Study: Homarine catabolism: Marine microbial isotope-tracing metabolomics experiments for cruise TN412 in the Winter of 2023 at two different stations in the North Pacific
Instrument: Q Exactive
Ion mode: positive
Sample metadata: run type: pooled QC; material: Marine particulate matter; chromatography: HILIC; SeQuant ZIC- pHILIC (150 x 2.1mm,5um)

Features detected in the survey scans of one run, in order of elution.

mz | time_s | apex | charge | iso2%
418.893 | 854 | 2.4e4 | - | -
95.025 | 858 | 6.8e4 | - | -
208.934 | 858 | 5.9e4 | - | -
297.960 | 858 | 4.6e4 | - | -
180.044 | 858 | 3.8e4 | - | -
188.948 | 858 | 2.5e4 | - | -
141.051 | 859 | 5.8e4 | - | -
341.104 | 860 | 4.8e4 | - | -
282.030 | 860 | 4.6e4 | - | -
102.013 | 860 | 3.0e4 | - | -
284.295 | 861 | 4.1e4 | - | -
96.958 | 862 | 1.1e5 | - | -
226.180 | 862 | 3.6e4 | - | -
166.975 | 862 | 3.6e4 | - | -
200.983 | 862 | 2.8e4 | - | -
186.944 | 863 | 1.1e5 | 1 | -
403.135 | 863 | 5.9e4 | - | -
250.892 | 863 | 3.3e4 | - | -
157.029 | 863 | 2.5e4 | - | -
270.909 | 864 | 2.5e4 | - | -
380.875 | 865 | 2.2e5 | - | -
91.051 | 865 | 2.1e5 | - | -
212.936 | 865 | 2.1e5 | - | -
106.087 | 865 | 2.0e5 | - | -
132.102 | 865 | 2.0e5 | - | -
141.114 | 865 | 2.0e5 | - | -
125.071 | 865 | 1.9e5 | - | -
128.082 | 865 | 1.8e5 | - | -
112.087 | 865 | 1.7e5 | - | -
380.901 | 865 | 1.7e5 | - | -
111.056 | 865 | 1.7e5 | - | -
226.905 | 865 | 1.7e5 | - | -
186.912 | 865 | 1.5e5 | - | -
110.072 | 865 | 1.5e5 | - | -
252.929 | 865 | 1.4e5 | - | -
122.071 | 865 | 1.4e5 | - | -
138.066 | 865 | 1.4e5 | - | -
99.092 | 865 | 1.3e5 | - | -
156.077 | 865 | 1.2e5 | - | -
217.106 | 865 | 1.2e5 | - | -
136.062 | 865 | 1.1e5 | - | -
60.056 | 865 | 1.1e5 | - | -
195.123 | 865 | 8.7e4 | - | -
60.058 | 865 | 8.7e4 | - | -
139.123 | 865 | 8.4e4 | - | -
148.097 | 865 | 8.1e4 | - | -
157.097 | 865 | 7.9e4 | - | -
112.051 | 865 | 7.9e4 | - | -
125.108 | 865 | 7.7e4 | - | -
313.996 | 865 | 6.9e4 | - | -
100.040 | 865 | 6.6e4 | - | -
131.118 | 865 | 6.5e4 | - | -
123.056 | 865 | 6.5e4 | - | -
170.129 | 865 | 6.2e4 | - | -
96.056 | 865 | 6.1e4 | - | -
166.098 | 865 | 6.1e4 | - | -
165.114 | 865 | 6.0e4 | - | -
152.047 | 865 | 5.9e4 | - | -
84.056 | 865 | 5.1e4 | - | -
334.866 | 865 | 4.9e4 | - | -
104.107 | 865 | 4.8e4 | - | -
174.124 | 865 | 4.8e4 | - | -
125.082 | 865 | 4.7e4 | - | -
108.057 | 865 | 4.5e4 | - | -
88.051 | 865 | 4.5e4 | - | -
89.035 | 865 | 4.4e4 | - | -
123.067 | 865 | 3.2e4 | - | -
382.130 | 865 | 3.1e4 | - | -
110.060 | 865 | 3.1e4 | - | -
151.097 | 865 | 3.0e4 | - | -
204.913 | 865 | 3.0e4 | - | -
135.077 | 865 | 2.6e4 | - | -
141.139 | 865 | 2.5e4 | - | -
268.893 | 866 | 1.4e5 | - | -
292.908 | 866 | 3.3e4 | - | -
484.897 | 866 | 2.8e4 | - | -
105.045 | 866 | 2.4e4 | - | -
124.041 | 867 | 4.2e4 | - | -
221.017 | 867 | 2.6e4 | - | -
86.061 | 869 | 1.1e5 | - | -
136.950 | 869 | 7.2e4 | - | -
222.950 | 869 | 2.4e4 | - | -
144.928 | 870 | 1.5e5 | - | -
374.858 | 870 | 2.6e4 | - | -
119.069 | 871 | 1.4e5 | - | -
308.886 | 871 | 4.4e4 | - | -
351.938 | 871 | 2.5e4 | - | -
120.972 | 872 | 7.2e4 | - | -
226.937 | 872 | 4.7e4 | - | -
210.930 | 872 | 3.1e4 | - | -
236.897 | 872 | 2.8e4 | - | -
198.001 | 873 | 5.3e4 | - | -
186.953 | 873 | 4.1e4 | - | -
291.069 | 873 | 2.3e4 | - | -
203.956 | 874 | 7.4e4 | - | -
98.072 | 875 | 2.3e5 | - | -
313.176 | 875 | 2.6e4 | - | -
162.929 | 876 | 2.1e5 | - | -
164.128 | 876 | 4.4e4 | - | -
60.058 | 877 | 4.1e4 | - | -
